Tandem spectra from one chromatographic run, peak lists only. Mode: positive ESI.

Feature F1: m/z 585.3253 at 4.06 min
84.0450 7
121.0510 7
197.1268 11
229.1548 15
309.3150 8
311.1350 6
328.2228 7
335.3322 6
408.2073 6
414.6690 6
423.2574 8
435.1815 6
438.2714 6
472.2605 6
473.2498 6
473.3993 9
478.1900 6
480.2410 9
486.2570 9
507.2143 8
514.2897 7
522.2163 6
524.3098 7
547.2858 6
566.7573 6
585.3224 100

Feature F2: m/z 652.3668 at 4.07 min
87.9419 4
87.9481 3
87.9621 2
217.2633 5
267.2984 4
273.3321 6
311.3728 3
314.1765 49
314.1898 12
314.2225 3
314.8997 7
314.9147 2
397.9746 4
468.2346 7
468.2581 3
563.2573 8
590.5627 5
625.6025 3
634.3517 31
634.3918 3
634.4077 3
634.4285 3
635.3349 25
635.3604 9
635.3974 3
652.3676 100

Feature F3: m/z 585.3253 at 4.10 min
77.9736 6
109.0756 7
121.0509 12
131.1166 10
227.1745 6
230.1567 8
242.1335 7
242.1497 9
272.1664 7
326.1705 11
344.1815 100
344.2072 13
385.2446 16
392.1827 8
421.2077 8
473.3975 25
483.2671 7
490.2658 8
491.4229 7
498.2719 7
521.6569 7
545.3616 7
555.2473 17
585.3256 56

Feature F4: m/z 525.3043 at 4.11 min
127.0861 34
143.1503 18
143.1582 7
143.1657 6
180.1553 9
196.1430 5
242.1514 17
249.9260 17
276.1382 10
276.1507 6
307.3005 6
308.1330 7
312.1635 6
314.1649 9
314.1748 24
335.1335 18
335.1512 5
344.1826 100
344.2030 18
344.2276 9
344.2477 7
398.7605 6
454.6878 6
525.2974 20

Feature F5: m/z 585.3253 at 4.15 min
116.8578 13
139.1127 13
171.1108 14
244.1284 28
245.1833 30
248.1498 15
269.9120 13
293.1745 17
318.6924 16
344.1841 97
349.1830 16
360.1918 14
361.1954 15
371.2167 16
385.2471 23
394.2460 13
407.2413 15
458.1597 18
479.2048 13
488.1639 14
529.2887 15
547.2979 21
553.3350 100
553.3672 24
554.3362 47
554.8065 13
555.3365 18
585.3260 46

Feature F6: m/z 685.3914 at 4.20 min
128.9143 2
146.8553 2
200.1442 1
202.1064 18
202.1185 4
202.1324 3
238.8122 2
402.2049 1
406.1880 3
440.3369 1
481.2526 4
481.2770 1
492.6506 3
492.6664 2
558.7498 10
558.7946 2
590.5178 2
597.2946 5
638.3169 7
638.3584 2
649.2778 2
685.3912 100

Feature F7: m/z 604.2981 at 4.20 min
76.9241 33
126.9218 28
126.9290 41
126.9379 16
177.8215 41
177.8366 24
178.1640 100
178.1725 48
178.1853 14
202.1073 95
245.1124 69
245.1307 29
409.9607 28
446.9180 27
446.9329 20
457.7926 21
489.2316 30
520.8912 16
587.0916 17
587.4575 26

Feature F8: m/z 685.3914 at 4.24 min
59.9606 17
95.0497 16
116.0709 23
121.0514 17
174.1867 21
264.1413 19
274.0900 19
281.1850 17
288.1713 16
328.2249 17
360.1934 41
364.4323 21
487.7600 23
491.2666 24
523.2849 21
542.2769 16
576.3761 17
589.8038 22
595.2777 20
597.3292 16
607.5900 17
613.8110 17
652.3553 17
672.3658 16
677.8604 18
679.6982 18
682.2485 16
685.3943 100

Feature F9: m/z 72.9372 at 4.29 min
53.8648 25
56.0496 100
56.0637 21
56.4865 15
59.0639 23
59.0695 15

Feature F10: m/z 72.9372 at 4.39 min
51.8636 14
51.8730 4
55.9347 100
55.9445 26
56.3422 6
70.7851 30
70.7952 6
70.8015 5

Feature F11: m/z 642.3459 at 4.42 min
90.9476 27
117.8469 27
221.0730 24
222.1925 21
243.1363 21
327.2041 23
327.2589 20
361.1972 21
442.2805 20
467.0795 20
472.2419 100
488.2851 28
506.2245 20
508.6700 27
555.7647 27
560.2726 69
565.3391 22
566.6288 24
571.0792 20
575.2142 26
585.2480 20
585.3769 23
593.2669 21
622.2827 23
642.3397 36

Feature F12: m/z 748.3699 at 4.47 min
110.0959 21
141.1486 17
211.1461 56
228.2072 21
281.2682 17
349.2341 17
360.1907 25
361.1941 23
369.3515 23
444.2448 17
456.2809 40
457.2623 21
473.4017 28
475.2051 17
514.0195 22
514.8588 17
550.5468 17
567.6935 18
623.3155 17
636.6545 22
642.3515 20
652.3547 19
657.8051 21
667.2860 19
706.6841 22
709.2704 18
713.2142 22
748.3710 100

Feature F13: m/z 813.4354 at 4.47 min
199.8711 7
312.3889 16
318.1613 11
373.9446 5
374.2305 12
488.2897 11
528.3023 54
528.3462 9
538.2278 8
561.2713 25
595.2991 8
597.3314 5
625.2894 6
642.3557 19
642.3905 5
652.2714 34
652.3190 5
748.3693 100
748.4058 20
748.4349 6
782.0333 19
782.0621 6
790.2408 12
803.8530 5
808.6801 27
808.7104 11
808.7310 5
813.4394 70

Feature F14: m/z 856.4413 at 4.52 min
59.9289 4
257.1133 4
323.3348 5
331.7196 4
376.2637 5
472.1809 9
520.2451 8
610.3243 6
610.3539 8
615.3333 6
615.3585 3
643.3279 6
643.8020 4
703.3539 8
703.7112 27
766.3884 10
783.4586 4
808.3641 14
808.4161 8
808.4487 3
808.4683 3
841.9976 29
842.0278 11
842.0475 6
842.0708 3
848.0041 7
848.0322 3
856.4435 100

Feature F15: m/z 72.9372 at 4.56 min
51.2093 11
56.5733 5
57.0577 100
57.0626 32
57.0788 6
62.2778 16
62.2885 4
62.4212 6
69.3241 4

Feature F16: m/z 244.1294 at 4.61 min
70.0656 90
70.0764 15
70.0822 13
70.0880 8
70.0984 2
73.0524 6
124.8385 3
124.8479 7
129.8997 4
129.9099 4
147.0752 100
147.1048 11
147.1149 4
147.1323 3
147.1431 3
155.1880 3
155.2013 16
168.8916 3

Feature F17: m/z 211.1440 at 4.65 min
51.3524 100
58.1028 99
211.1410 98

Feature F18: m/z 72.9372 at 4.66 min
51.2351 20
55.9343 16
58.4814 100
58.4921 16
58.8776 67
69.8154 38

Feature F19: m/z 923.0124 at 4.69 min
76.9427 4
120.0796 6
219.2134 5
229.1555 6
260.1440 5
363.2965 5
449.2019 6
482.7594 4
490.2708 6
492.2566 6
544.2635 5
589.8975 5
597.0079 5
617.2922 6
632.3212 4
635.3395 5
637.8028 5
643.8253 5
652.3965 4
657.3109 7
669.4051 5
670.8223 5
674.3514 5
681.0338 5
725.7629 5
788.5278 5
833.5432 5
923.0118 100

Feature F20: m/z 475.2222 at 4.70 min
65.0080 14
65.0179 8
65.0242 4
70.0648 57
70.0748 7
70.0809 10
70.0903 4
90.0650 7
90.0713 11
90.0826 3
133.9095 9
133.9191 4
133.9277 3
138.0948 20
138.1175 3
142.1212 16
142.1445 7
183.1451 39
183.1704 9
183.1814 4
183.1903 3
229.1548 100
229.1667 25
229.1812 17
229.1999 5
229.2135 3
287.8593 10
450.4730 6

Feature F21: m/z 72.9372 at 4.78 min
51.2676 92
51.2765 23
54.6159 100
54.6208 37
55.0554 99
67.4488 39
67.4557 85
67.4687 24

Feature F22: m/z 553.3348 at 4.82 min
87.0565 34
88.9327 26
99.9466 25
117.0706 32
184.1519 32
229.1541 53
293.1755 28
315.2271 26
325.1889 31
338.3399 40
421.2049 25
453.3457 32
465.2365 32
471.2978 28
473.3946 67
476.1986 29
508.2385 30
534.5397 35
553.3351 100

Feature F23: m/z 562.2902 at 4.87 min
103.8752 28
108.8723 17
156.9445 8
201.0092 7
217.7686 18
229.1552 100
229.1824 16
231.0742 17
287.1350 37
287.1489 22
287.1650 24
287.1747 15
326.2122 41
457.7613 25

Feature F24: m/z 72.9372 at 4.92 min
51.7087 62
51.7189 27
55.9347 100
55.9447 22
55.9744 8
60.0895 49
60.0950 13

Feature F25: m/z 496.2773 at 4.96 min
70.0650 29
121.0518 41
121.1035 12
135.0657 16
177.0924 17
205.9880 14
238.1199 13
266.1140 36
293.1768 23
310.2131 15
351.2023 100
351.2277 16
351.2448 26
379.1993 36
450.2784 15
453.3401 15
459.2583 14
473.3983 23
484.1624 12
496.2816 32

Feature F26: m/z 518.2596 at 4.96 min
70.0661 27
70.0810 5
70.0883 3
159.0714 3
183.1491 6
183.1585 4
221.8693 15
221.9001 4
290.1646 4
314.3618 8
314.3857 3
326.8682 11
326.8868 4
328.2307 3
351.2010 12
351.9504 9
419.1982 7
442.1932 6
496.2640 3
512.4205 7
518.2587 100

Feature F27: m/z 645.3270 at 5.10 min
86.0988 46
86.1183 6
103.0536 26
103.0599 11
181.1020 30
181.1138 12
181.1295 5
270.1948 13
270.2090 5
287.7288 16
288.1953 33
288.2096 14
288.2262 5
306.1154 8
340.1339 32
402.6866 9
425.2236 33
454.1113 5
457.2187 17
457.2396 7
488.2670 15
488.2965 5
503.3825 5
510.2402 11
573.7994 21
573.8366 5
627.3206 16
645.3300 100

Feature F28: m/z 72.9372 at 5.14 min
70.9576 67
72.9377 100

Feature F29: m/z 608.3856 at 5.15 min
57.9845 26
91.0647 27
103.9002 100
103.9086 57
103.9199 20
103.9403 11
103.9482 6
190.7956 20
190.8037 17
190.8130 12
207.2468 13
207.9883 10
326.9020 17
326.9210 10
432.3798 10
503.3115 16
531.2784 25
531.3051 13
573.3465 9
599.7047 57
599.7211 32

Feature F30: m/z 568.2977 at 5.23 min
88.9560 31
109.9402 11
144.8671 11
183.1140 10
183.1224 8
197.1265 51
197.1442 14
227.1045 61
227.1187 23
227.1317 12
231.1713 17
244.1723 18
328.2250 36
338.1390 19
398.1685 16
409.2040 12
409.2220 9
428.2458 16
437.2043 100
437.2401 10
478.7967 11
544.4701 22
550.2901 27
568.3061 11

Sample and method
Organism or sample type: Bacillus subtilis
Mass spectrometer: 6545 Q-TOF LC/MS
Study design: Bacillus subtilis 3610 was grown with or without the tetrazolium salt TTC, which induces antimicrobial activity against Ralstonia solanacearum. Extracts were profiled by LC-MS and molecular networking to find induced metabolites.
Preparation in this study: Culture extracts analysed by LC-MS/MS on an Agilent 6545 Q-TOF.
Strain: NCIB 3610
Data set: Bacillus subtilis 3610 TTC induction preliminary results v1
Keywords: Bacillus, Tetrazolium salt, Antagonism, Antimicrobial induction
MassIVE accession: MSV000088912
